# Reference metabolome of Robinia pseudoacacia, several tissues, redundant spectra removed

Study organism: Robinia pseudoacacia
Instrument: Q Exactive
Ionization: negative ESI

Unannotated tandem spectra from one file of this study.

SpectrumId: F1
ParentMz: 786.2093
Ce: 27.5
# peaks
61.9883 100

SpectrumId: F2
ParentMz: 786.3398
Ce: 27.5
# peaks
61.9883 100
96.9601 1
69.1621 1

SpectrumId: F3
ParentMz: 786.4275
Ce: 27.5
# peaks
61.9883 100

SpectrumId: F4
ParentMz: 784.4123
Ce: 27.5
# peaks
61.9883 100
784.4215 1
80.9651 1

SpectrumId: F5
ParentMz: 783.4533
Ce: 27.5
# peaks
277.2170 100
209.1181 69
227.1288 17
61.9883 11
253.0919 9
278.2200 7
59.0137 6
235.0823 5
199.1339 4
210.1216 4
71.0138 3
101.0244 3
80.9655 2
83.0503 2

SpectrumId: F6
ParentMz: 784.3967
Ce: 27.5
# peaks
61.9883 100

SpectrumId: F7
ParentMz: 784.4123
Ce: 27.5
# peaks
61.9883 100
784.4215 1
80.9651 1

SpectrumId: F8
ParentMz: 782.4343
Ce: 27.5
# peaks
61.9883 100
80.9651 2

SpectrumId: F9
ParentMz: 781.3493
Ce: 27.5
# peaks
88.9880 100
60.9930 17
89.0244 8
61.9883 8
211.1336 4
209.1182 4
88.0040 3
293.2121 1
87.0088 1

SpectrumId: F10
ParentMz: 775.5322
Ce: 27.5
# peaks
61.9883 100

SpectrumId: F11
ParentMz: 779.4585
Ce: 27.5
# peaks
223.1337 100
277.2170 76
59.0138 21
459.2231 17
61.9883 12
195.1389 10
205.1230 10
253.0925 8
278.2204 7
224.1373 7
80.9652 6
71.0138 4
101.0243 3
167.1076 3

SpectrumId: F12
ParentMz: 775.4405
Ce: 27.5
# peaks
61.9883 100
211.1335 14
71.1531 13
71.1498 11
131.2238 10
122.2821 9
157.6676 9
193.5197 9
54.7256 8
85.3877 8
61.3608 8

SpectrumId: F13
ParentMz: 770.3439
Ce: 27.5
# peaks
61.9883 100

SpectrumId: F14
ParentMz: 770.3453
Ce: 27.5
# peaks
61.9883 100
96.9601 1

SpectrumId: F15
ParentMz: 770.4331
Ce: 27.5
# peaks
61.9883 100

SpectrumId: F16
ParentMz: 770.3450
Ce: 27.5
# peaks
61.9883 100
209.1180 2

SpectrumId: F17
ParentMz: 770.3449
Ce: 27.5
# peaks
61.9883 100
171.1027 4
309.2067 3
225.1130 2
291.1967 1
197.1180 1
209.1181 1
253.0932 1
207.1029 1

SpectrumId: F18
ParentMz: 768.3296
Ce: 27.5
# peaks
61.9883 100
736.3599 1
209.1187 1
285.0421 1

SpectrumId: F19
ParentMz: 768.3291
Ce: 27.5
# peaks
61.9883 100

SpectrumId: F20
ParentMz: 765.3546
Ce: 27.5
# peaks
88.9880 100
60.9930 17
89.0244 11
88.0040 3
61.9882 1
397.1357 1

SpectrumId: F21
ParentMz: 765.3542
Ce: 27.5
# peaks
88.9880 100
60.9930 17
89.0244 14
88.0040 3
61.9882 1
87.0087 1
89.9914 1
397.1342 1

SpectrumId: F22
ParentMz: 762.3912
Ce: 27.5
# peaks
61.9883 100
88.9880 2
171.1029 1

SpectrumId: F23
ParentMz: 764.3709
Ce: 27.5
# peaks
61.9883 100

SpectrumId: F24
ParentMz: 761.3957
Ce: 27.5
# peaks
183.1388 100
301.1654 59
184.1422 5
227.1287 5
165.1283 4
302.1687 4
59.0138 3
209.1181 2

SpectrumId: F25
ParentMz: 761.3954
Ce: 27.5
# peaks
209.1181 100
223.1338 71
227.1286 16
459.2236 10
253.0928 8
205.1232 8
195.1384 7
59.0138 6
651.3390 6
224.1368 5
210.1215 5
83.0502 4
445.2093 4
71.0138 4

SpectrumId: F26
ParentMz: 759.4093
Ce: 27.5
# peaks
61.9883 100
277.2172 64
78.9590 52
209.1180 34
152.9955 24
447.2152 21
227.1288 16
311.2238 10
293.2114 7
465.2217 6
253.0944 6
235.0827 6
211.1336 5
391.1794 5

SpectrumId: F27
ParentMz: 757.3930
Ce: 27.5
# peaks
61.9883 100
757.3967 34
287.8823 10
95.9535 9
118.9831 9

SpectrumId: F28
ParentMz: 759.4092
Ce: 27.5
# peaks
209.1183 100
61.9883 70
277.2173 64
759.4092 35
227.1288 18
78.9591 11
253.0928 10
210.1219 6
447.2137 6
165.1293 5
177.0705 4
488.3494 4
105.9411 4

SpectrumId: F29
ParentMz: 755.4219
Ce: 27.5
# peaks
209.1180 100
309.2067 36
197.1181 18
291.1963 15
227.1286 13
253.0925 12
210.1215 6
83.0502 4
59.0138 4
163.1128 4
310.2104 4
71.0137 4
211.1338 3
235.0818 3

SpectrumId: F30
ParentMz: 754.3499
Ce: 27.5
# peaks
61.9883 100

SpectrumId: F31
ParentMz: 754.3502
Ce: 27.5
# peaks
61.9883 100

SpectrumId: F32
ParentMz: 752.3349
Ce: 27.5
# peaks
61.9883 100
293.2113 1
294.2162 1
59.0137 1

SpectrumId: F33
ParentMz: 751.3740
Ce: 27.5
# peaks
75.0087 100
397.1349 10
277.2172 4
415.1459 3
72.9931 3
59.0137 2
71.0138 2
61.9883 2
223.1335 2
89.0244 1
101.0244 1
293.2116 1
197.1184 1
291.1961 1

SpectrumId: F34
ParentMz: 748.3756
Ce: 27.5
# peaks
61.9883 100
75.0087 1

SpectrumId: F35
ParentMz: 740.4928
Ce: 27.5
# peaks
61.9883 100
740.4917 2
680.5060 1

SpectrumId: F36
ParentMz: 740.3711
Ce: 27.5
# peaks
61.9883 100

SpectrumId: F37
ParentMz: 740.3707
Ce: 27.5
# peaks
61.9883 100
211.1338 5
212.1373 2
309.2068 1
197.1181 1

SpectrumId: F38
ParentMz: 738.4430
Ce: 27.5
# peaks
61.9883 100
59.0137 2
78.9588 1
152.9952 1
279.2348 1

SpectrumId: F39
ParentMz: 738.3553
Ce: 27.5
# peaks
61.9883 100
209.1181 2

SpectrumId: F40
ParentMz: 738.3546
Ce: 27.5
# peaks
61.9883 100

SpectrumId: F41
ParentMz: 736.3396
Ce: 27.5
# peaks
61.9883 100

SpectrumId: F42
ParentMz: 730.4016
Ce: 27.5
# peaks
61.9883 100

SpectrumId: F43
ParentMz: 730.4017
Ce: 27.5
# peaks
61.9883 100

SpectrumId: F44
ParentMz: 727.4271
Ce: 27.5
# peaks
277.2169 100
171.1026 91
59.0138 19
278.2205 11
253.0930 8
172.1057 4
235.0817 3
71.0138 2
513.3074 2
127.1130 2
101.0245 1
407.1917 1
61.9882 1
89.0245 1

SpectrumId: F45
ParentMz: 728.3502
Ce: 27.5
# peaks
61.9883 100

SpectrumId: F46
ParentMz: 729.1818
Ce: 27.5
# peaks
283.0609 100
268.0374 70
284.0643 8
269.0408 6
240.0423 2
239.0343 1
151.0036 1

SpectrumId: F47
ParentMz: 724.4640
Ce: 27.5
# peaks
61.9883 100
255.2328 1
78.9591 1

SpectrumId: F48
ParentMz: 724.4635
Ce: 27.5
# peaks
61.9883 100
78.9592 1
152.9963 1

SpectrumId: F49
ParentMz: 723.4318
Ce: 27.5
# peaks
209.1182 100
277.2170 84
227.1289 12
253.0929 10
278.2206 8
210.1215 6
83.0502 5
235.0821 4
59.0137 4
71.0138 4
163.1129 3
101.0243 3
89.0243 2
165.1283 2

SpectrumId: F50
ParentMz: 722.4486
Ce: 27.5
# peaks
61.9883 100

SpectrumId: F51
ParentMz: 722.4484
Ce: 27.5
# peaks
61.9883 100

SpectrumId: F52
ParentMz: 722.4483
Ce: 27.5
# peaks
61.9883 100

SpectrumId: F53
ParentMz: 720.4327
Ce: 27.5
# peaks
61.9883 100
223.1337 7
277.2172 5
224.1376 3
278.2202 3
59.0138 3
195.1394 1

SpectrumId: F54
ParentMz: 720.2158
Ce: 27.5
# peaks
61.9883 100
720.2219 3
69.3036 2
59.0137 1

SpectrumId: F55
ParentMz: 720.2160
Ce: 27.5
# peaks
61.9883 100
59.0138 1

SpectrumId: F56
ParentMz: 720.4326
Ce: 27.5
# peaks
61.9883 100
69.3081 2

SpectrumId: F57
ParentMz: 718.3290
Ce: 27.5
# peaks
61.9883 100
211.1341 3
209.1180 2
212.1373 1

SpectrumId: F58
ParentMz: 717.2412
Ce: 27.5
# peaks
59.0138 100
717.2410 92
599.2149 33
61.9883 30
657.2188 19
496.1388 13
567.1880 10
511.1585 7
497.1436 7
571.1812 7
600.2160 5
544.1594 4
510.1517 4
481.1110 4

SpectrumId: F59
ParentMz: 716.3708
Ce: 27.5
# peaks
61.9883 100

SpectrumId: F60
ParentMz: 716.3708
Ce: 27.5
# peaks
61.9883 100

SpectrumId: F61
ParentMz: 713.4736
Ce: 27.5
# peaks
713.4733 100
677.4993 2
225.1610 1
523.1379 1

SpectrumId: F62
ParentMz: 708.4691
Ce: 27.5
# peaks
61.9883 100
80.9651 3
225.0073 1

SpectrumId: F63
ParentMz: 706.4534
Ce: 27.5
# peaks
61.9883 100

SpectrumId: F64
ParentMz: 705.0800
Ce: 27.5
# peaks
625.1227 100
317.0120 46
151.0036 42
705.0799 32
165.0013 21
626.1252 16
107.0139 14
65.0032 9
273.0221 8
283.0248 6
245.0930 5
83.0139 4
125.0242 4
255.0303 4

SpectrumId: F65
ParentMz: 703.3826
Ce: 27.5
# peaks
61.9883 100
255.2322 33
703.3776 24
67.9518 17
166.8328 17

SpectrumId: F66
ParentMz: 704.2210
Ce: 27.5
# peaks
61.9883 100
704.2314 3
59.0137 2

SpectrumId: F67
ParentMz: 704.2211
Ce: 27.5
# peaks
61.9883 100
59.0138 2

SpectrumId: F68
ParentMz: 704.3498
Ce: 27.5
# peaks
61.9883 100

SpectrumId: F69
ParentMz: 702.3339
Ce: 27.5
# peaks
61.9883 100

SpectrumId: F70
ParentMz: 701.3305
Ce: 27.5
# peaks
61.9883 100
171.1025 43
255.2324 42
295.2278 32
78.9591 29
223.1335 28
211.1332 22
311.2233 17
524.5852 13
191.0983 12
218.9173 12
110.9851 11
411.4308 11
60.9462 11

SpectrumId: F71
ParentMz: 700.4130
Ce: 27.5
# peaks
61.9883 100
255.2334 2
209.1185 1

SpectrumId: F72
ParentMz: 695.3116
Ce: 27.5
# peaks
59.0138 100
695.3109 35
78.9590 9
61.9882 2
205.1595 1
426.2567 1

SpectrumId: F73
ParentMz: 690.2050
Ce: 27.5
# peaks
627.2094 100
551.1937 33
628.2116 23
61.9883 23
495.1678 12
552.1962 8
481.1483 5
595.1812 3
572.1559 3
496.1704 3
540.1709 3
630.2126 3
554.1869 3
586.1703 3

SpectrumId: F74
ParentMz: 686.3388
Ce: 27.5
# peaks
61.9883 100

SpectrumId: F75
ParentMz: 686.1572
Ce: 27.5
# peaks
623.1611 100
61.9883 43
314.0430 39
299.0195 28
315.0504 27
271.0245 19
624.1642 14
243.0297 14
300.0265 12
255.0298 6
285.0405 5
151.0037 3
227.0356 3
257.0452 2

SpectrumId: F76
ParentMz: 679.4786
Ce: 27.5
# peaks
293.2121 100
195.1387 8
294.2151 7
223.1338 6
275.2015 4
224.1392 1

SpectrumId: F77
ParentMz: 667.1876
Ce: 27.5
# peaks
152.0115 100
667.1843 97
108.0217 53
134.0374 30
399.0928 16
59.0138 15
109.0297 14
149.0607 12
153.0193 7
267.0902 5
85.0294 5
179.0350 5
71.0138 5
253.0723 5

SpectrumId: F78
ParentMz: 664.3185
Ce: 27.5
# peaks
61.9883 100

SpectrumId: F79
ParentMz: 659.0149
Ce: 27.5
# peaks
217.0028 100
59.0137 65
374.9918 47
359.0144 33
174.9924 24
201.0254 16
517.0035 10
192.9582 3
360.0164 3
375.9956 2
218.0057 2
132.9818 2
343.0361 2
157.0357 1

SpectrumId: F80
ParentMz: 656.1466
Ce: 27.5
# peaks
285.0402 100
593.1506 68
284.0325 13
594.1542 9
286.0434 8
151.0037 3
133.0294 3
199.0392 2
61.9882 1
175.0401 1
256.0379 1

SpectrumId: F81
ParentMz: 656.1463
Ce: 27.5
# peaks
593.1507 100
285.0401 69
284.0324 47
255.0297 29
61.9883 20
227.0348 17
594.1543 12
229.0502 7
286.0430 5
257.0459 4
256.0355 3
151.0037 2
209.1182 2
187.0399 2

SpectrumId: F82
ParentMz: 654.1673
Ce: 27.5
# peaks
61.9883 100

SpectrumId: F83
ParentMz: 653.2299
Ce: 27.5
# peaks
653.2270 100
59.0138 32
473.1657 27
71.0138 21
113.0244 19
179.1077 18
150.0323 17
85.0295 17
134.0373 16
249.0612 14
165.0555 14
193.0504 11
89.0244 10
75.0087 10

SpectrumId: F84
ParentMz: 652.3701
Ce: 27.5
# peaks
61.9883 100
78.9590 14
447.1335 1

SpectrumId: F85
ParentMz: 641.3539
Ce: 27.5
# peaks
211.1338 100
183.1389 6
447.2232 6
212.1371 5
253.0927 4
71.0138 2
235.0821 2
193.1228 1
59.0137 1
61.9883 1
101.0243 1
623.3448 1
89.0244 1

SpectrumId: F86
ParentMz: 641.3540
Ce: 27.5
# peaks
211.1337 100
183.1388 6
447.2224 6
253.0927 4
212.1373 4
61.9883 3
59.0138 2
101.0244 2
71.0137 2
193.1231 2
623.3420 2
235.0826 1

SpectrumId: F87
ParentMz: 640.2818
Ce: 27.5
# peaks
61.9883 100
211.1337 4

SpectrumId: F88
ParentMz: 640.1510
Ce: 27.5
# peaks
61.9883 100

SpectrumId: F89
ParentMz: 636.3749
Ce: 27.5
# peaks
61.9883 100

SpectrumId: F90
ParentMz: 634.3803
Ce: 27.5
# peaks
61.9883 100
78.9591 2

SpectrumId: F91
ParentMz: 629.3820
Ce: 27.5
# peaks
223.1339 100
255.2329 63
629.3812 32
78.9590 14
110.9854 12
423.2520 11
195.1389 10
205.1235 9
61.9883 7
167.0111 5
224.1377 5
256.2360 4
167.1078 4
179.1439 3
